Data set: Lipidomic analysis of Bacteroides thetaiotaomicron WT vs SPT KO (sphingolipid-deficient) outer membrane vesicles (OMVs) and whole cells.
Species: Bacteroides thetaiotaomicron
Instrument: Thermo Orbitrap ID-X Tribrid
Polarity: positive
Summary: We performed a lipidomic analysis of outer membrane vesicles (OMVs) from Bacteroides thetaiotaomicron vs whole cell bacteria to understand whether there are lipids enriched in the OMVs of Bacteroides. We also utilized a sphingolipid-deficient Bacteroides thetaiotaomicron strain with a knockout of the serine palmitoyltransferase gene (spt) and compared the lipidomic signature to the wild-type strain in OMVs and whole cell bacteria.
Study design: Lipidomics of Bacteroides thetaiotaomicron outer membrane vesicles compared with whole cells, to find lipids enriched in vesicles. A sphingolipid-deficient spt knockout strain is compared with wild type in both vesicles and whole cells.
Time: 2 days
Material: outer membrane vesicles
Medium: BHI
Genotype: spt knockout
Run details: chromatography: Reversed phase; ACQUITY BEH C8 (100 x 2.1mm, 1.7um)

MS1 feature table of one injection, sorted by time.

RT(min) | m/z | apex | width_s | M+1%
14.22 | 663.770 | 5.3e4 | 3 | -
14.22 | 680.760 | 4.7e4 | 8 | -
14.23 | 635.798 | 9.9e4 | 5 | -
14.23 | 465.824 | 9.7e4 | 8 | -
14.23 | 621.782 | 8.4e4 | 7 | -
14.23 | 595.782 | 5.5e4 | 6 | -
14.23 | 547.828 | 5.3e4 | 3 | -
14.23 | 609.798 | 5.2e4 | 5 | -
14.23 | 765.757 | 5.0e4 | 6 | -
14.24 | 542.821 | 1.4e5 | 6 | -
14.24 | 232.928 | 1.3e5 | 3 | -
14.24 | 802.737 | 5.5e4 | 5 | -
14.25 | 556.837 | 1.9e5 | 7 | -
14.25 | 362.886 | 1.8e5 | 7 | -
14.25 | 686.795 | 8.1e4 | 7 | -
14.25 | 494.866 | 6.5e4 | 8 | -
14.25 | 373.910 | 6.0e4 | 8 | -
14.25 | 515.835 | 4.6e4 | 5 | -
14.26 | 310.936 | 1.7e5 | 15 | -
14.26 | 646.780 | 9.6e4 | 6 | -
14.26 | 492.842 | 9.0e4 | 6 | -
14.26 | 672.779 | 8.5e4 | 5 | -
14.26 | 708.750 | 8.3e4 | 6 | -
14.26 | 359.895 | 6.8e4 | 9 | -
14.26 | 864.707 | 5.6e4 | 5 | -
14.26 | 404.933 | 5.3e4 | 8 | -
14.26 | 202.934 | 5.3e4 | 12 | -
14.26 | 478.826 | 5.1e4 | 7 | -
14.26 | 454.910 | 8.0e4 | 9 | -
14.27 | 440.894 | 1.8e5 | 9 | 15
14.27 | 256.965 | 1.6e5 | 10 | -
14.27 | 232.928 | 1.4e5 | 6 | -
14.27 | 734.749 | 1.1e5 | 6 | -
14.27 | 475.837 | 6.3e4 | 5 | 50
14.27 | 506.858 | 5.7e4 | 7 | -
14.27 | 776.738 | 5.1e4 | 6 | -
14.27 | 330.896 | 5.1e4 | 7 | -
14.28 | 448.834 | 3.3e5 | 8 | 9
14.28 | 592.808 | 2.4e5 | 8 | -
14.28 | 604.792 | 2.4e5 | 6 | -
